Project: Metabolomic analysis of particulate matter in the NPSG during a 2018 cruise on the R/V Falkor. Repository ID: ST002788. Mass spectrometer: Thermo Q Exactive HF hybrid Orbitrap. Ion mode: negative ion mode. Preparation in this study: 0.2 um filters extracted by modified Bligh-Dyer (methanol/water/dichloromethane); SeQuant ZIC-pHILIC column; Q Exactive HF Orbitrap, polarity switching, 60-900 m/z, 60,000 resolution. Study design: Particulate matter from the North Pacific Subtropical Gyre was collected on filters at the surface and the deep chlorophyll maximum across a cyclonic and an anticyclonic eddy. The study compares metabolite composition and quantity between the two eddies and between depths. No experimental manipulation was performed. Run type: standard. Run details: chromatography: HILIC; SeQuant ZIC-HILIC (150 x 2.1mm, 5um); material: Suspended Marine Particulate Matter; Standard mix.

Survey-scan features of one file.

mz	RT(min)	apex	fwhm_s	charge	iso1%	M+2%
273.135	7.79	1.6e5	24	-	-	-
333.156	7.79	1.5e5	5	-	-	-
125.035	7.79	1.2e5	15	-	-	-
198.956	7.79	1.1e5	13	-	-	-
235.119	7.79	1.1e5	5	-	-	-
171.102	7.79	1.0e5	14	-	-	-
194.905	7.79	8.5e4	7	-	-	-
105.935	7.81	1.9e5	33	-	-	-
96.056	7.82	1.3e5	9	-	-	-
129.091	7.84	1.1e5	14	-	-	-
65.013	7.85	4.3e5	5	-	-	-
150.066	7.85	4.3e5	4	-	-	-
136.051	7.85	3.6e5	10	-	-	-
92.024	7.85	3.4e5	10	-	-	-
220.178	7.88	7.1e4	14	-	-	-
174.940	7.90	1.0e5	8	-	-	-
143.070	7.91	1.6e5	60	-	-	-
97.065	7.91	1.3e5	26	-	-	-
115.039	7.91	1.0e5	18	-	-	-
293.176	7.91	9.7e4	11	-	-	-
60.957	7.94	2.8e5	84	-	-	-
61.017	7.96	2.2e5	6	-	-	-
336.327	7.96	8.6e4	6	-	-	-
137.940	7.97	1.7e5	9	-	-	-
151.025	7.99	1.5e5	13	-	-	-
171.138	8.00	1.3e5	16	-	-	-
61.011	8.02	1.0e5	5	-	-	-
68.013	8.03	3.6e5	7	-	-	-
95.024	8.03	1.7e5	10	-	-	-
61.001	8.05	5.3e5	6	-	-	-
105.959	8.05	1.1e5	16	-	-	-
213.073	8.06	1.3e5	34	-	-	-
136.957	8.06	1.2e5	7	-	-	-
108.019	8.08	1.2e5	13	-	-	-
134.071	8.08	1.1e5	10	-	-	-
99.019	8.08	7.8e4	7	-	-	-
61.036	8.11	1.9e5	37	-	-	-
187.097	8.11	1.8e5	17	-	-	-
165.018	8.11	9.9e4	7	-	-	-
245.103	8.11	8.5e4	6	-	-	-
157.051	8.12	5.2e5	9	-	-	-
131.035	8.12	5.0e5	6	-	-	-
171.067	8.12	4.5e5	5	-	-	-
198.078	8.12	2.9e5	5	-	-	-
133.051	8.12	2.8e5	5	-	-	-
122.035	8.12	2.7e5	12	-	-	-
189.077	8.12	2.6e5	8	-	-	-
162.067	8.12	2.3e5	11	-	-	-
144.056	8.12	2.1e5	14	-	-	-
187.061	8.12	1.8e5	14	-	-	-
125.035	8.12	1.2e5	10	-	-	-
153.066	8.12	1.2e5	6	-	-	-
275.114	8.12	7.3e4	5	-	-	-
308.676	8.14	1.4e5	35	-	-	-
121.040	8.17	1.2e5	14	-	-	-
390.822	8.18	5.0e5	23	-	-	-
227.336	8.18	1.9e5	44	-	-	-
289.129	8.18	1.2e5	18	-	-	-
167.851	8.20	5.4e5	39	-	-	-
134.960	8.20	4.3e5	18	-	-	-
180.826	8.20	2.8e5	14	-	-	-
61.027	8.20	2.7e5	27	-	-	-
184.822	8.21	2.7e5	14	-	-	-
174.940	8.21	9.2e4	9	-	-	-
217.108	8.23	1.3e5	9	-	-	-
120.056	8.24	5.7e5	6	-	-	-
130.040	8.24	5.5e5	4	-	-	-
118.040	8.24	5.3e5	11	-	-	-
171.067	8.24	5.3e5	3	-	-	-
134.035	8.24	5.0e5	4	-	-	-
157.051	8.24	4.8e5	6	-	-	-
121.051	8.24	4.4e5	7	-	-	-
150.066	8.24	4.3e5	12	-	-	-
163.062	8.24	4.2e5	4	-	-	-
307.678	8.24	2.5e5	24	-	-	-
114.018	8.24	1.6e5	28	-	-	-
137.035	8.24	1.2e5	5	-	-	-
224.762	8.26	4.2e5	20	-	-	-
61.003	8.26	1.9e5	8	-	-	-
226.761	8.26	1.3e5	18	-	-	-
222.764	8.27	6.4e5	26	-	-	-
182.824	8.27	5.3e5	19	-	-	-
299.685	8.27	5.3e5	29	-	-	-
220.767	8.27	3.0e5	23	-	-	-
160.842	8.27	1.3e5	12	-	-	-
172.046	8.27	1.0e5	13	-	-	-
282.085	8.30	3.3e5	11	-	-	-
306.678	8.30	2.9e5	36	-	-	-
117.003	8.30	9.6e4	8	-	-	-
114.055	8.32	4.6e5	14	-	-	-
304.680	8.32	3.6e5	38	-	-	-
61.018	8.32	2.9e5	7	-	-	-
178.843	8.32	9.8e4	7	-	-	-
171.847	8.33	2.4e5	41	-	-	-
75.008	8.33	1.6e5	68	-	-	-
213.073	8.33	1.3e5	5	-	-	-
394.817	8.35	2.6e5	17	-	-	-
129.091	8.35	1.2e5	48	-	-	-
101.034	8.35	8.0e4	5	-	-	-
118.040	8.36	6.5e5	5	-	-	-
